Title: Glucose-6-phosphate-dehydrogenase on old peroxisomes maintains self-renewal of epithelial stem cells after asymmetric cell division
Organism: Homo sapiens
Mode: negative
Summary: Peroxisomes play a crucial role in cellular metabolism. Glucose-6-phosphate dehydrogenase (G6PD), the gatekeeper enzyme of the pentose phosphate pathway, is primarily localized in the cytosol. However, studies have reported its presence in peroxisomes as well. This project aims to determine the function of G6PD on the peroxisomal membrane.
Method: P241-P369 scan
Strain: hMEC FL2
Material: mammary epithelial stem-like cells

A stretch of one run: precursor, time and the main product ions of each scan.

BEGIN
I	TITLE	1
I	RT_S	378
Ion m/z	Int. (%)
753.500	100
906.500	69
923.300	69
902.600	69
783.100	68
910.500	68
834.100	68
757.600	68
896.200	68
927.100	68
838.100	68
854.800	68
799.200	68
801.600	68
760.100	68
782.400	68
802.300	68
817.500	68
827.800	68
892.300	68
END

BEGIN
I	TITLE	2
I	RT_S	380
Ion m/z	Int. (%)
870.900	100
872.700	99
942.500	95
833.700	95
777.900	94
944.800	94
835.500	94
783.500	94
845.800	94
868.700	94
839.300	94
926.500	94
912.300	94
932.200	94
948.800	94
808.100	94
822.600	94
922.600	94
849.700	94
934.500	94
END

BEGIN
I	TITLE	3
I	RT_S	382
Ion m/z	Int. (%)
817.500	100
810.000	88
803.000	76
803.700	76
947.700	76
892.000	76
931.100	76
809.300	76
760.100	76
937.400	76
871.500	76
912.600	76
933.500	76
823.600	76
885.700	76
895.900	76
813.300	75
927.000	75
819.600	75
906.300	75
END

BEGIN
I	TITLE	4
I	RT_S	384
Ion m/z	Int. (%)
919.000	100
903.400	90
756.400	80
949.000	80
752.400	79
773.000	79
870.200	79
890.800	79
762.700	79
766.700	79
777.000	79
839.100	79
841.400	79
932.100	79
757.100	79
876.600	79
908.100	79
917.800	79
849.400	79
891.500	79
END

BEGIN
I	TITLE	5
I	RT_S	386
Ion m/z	Int. (%)
884.500	100
879.300	99
772.600	98
885.600	98
782.200	98
869.000	98
802.900	98
912.700	98
813.200	98
823.600	98
906.300	98
752.000	98
824.300	98
833.900	98
778.400	98
871.200	98
875.300	98
883.900	98
886.300	98
902.400	98
END

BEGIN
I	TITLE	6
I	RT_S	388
Ion m/z	Int. (%)
941.600	100
930.000	96
777.000	95
911.400	95
859.700	95
756.300	95
849.300	95
814.600	95
828.700	95
921.700	95
806.500	95
818.400	95
905.100	95
901.100	95
783.500	94
839.100	94
870.000	94
880.400	94
884.500	94
897.200	94
END

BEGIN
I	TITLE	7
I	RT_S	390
Ion m/z	Int. (%)
831.200	100
831.800	82
853.700	81
838.600	71
844.200	61
917.300	61
937.200	61
926.900	61
799.000	61
861.000	61
782.200	61
864.900	61
906.200	61
844.900	60
899.900	60
788.500	60
875.100	60
854.500	60
809.300	60
834.600	60
END

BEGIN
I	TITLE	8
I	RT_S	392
Ion m/z	Int. (%)
941.600	100
922.300	98
752.200	98
901.000	98
942.300	98
814.300	98
855.800	98
762.600	98
915.300	98
905.100	98
824.600	98
925.700	98
938.300	98
880.300	98
766.600	98
896.900	98
917.800	98
756.200	97
808.000	97
866.700	97
END

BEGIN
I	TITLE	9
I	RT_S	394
Ion m/z	Int. (%)
909.700	100
871.100	98
854.400	97
864.700	97
809.200	97
813.100	97
771.800	97
943.400	97
891.900	97
751.100	97
796.500	97
865.500	97
762.100	97
817.100	97
937.100	97
947.400	97
929.000	97
875.100	97
937.800	97
786.100	97
END

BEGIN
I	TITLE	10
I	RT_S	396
Ion m/z	Int. (%)
851.600	100
911.100	78
838.900	71
896.900	71
783.400	71
880.900	71
853.300	71
756.900	71
762.600	71
776.900	71
795.900	71
828.500	71
845.300	71
886.600	71
907.200	71
917.700	71
811.900	71
880.300	71
890.600	71
943.000	71
END

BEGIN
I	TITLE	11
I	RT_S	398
Ion m/z	Int. (%)
802.300	100
834.400	90
850.300	90
792.300	90
854.300	90
860.600	90
823.300	90
933.000	90
937.000	90
782.700	90
948.100	90
839.900	90
891.900	90
766.000	90
943.300	90
871.200	89
885.400	89
817.000	89
833.600	89
881.500	89
END

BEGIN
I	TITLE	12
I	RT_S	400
Ion m/z	Int. (%)
843.500	100
860.000	98
900.800	90
793.400	90
752.300	90
859.400	90
890.500	90
838.800	89
776.700	89
818.100	89
882.500	89
751.400	89
766.500	89
828.500	89
845.300	89
864.300	89
911.100	89
756.100	89
760.200	89
787.800	89
END
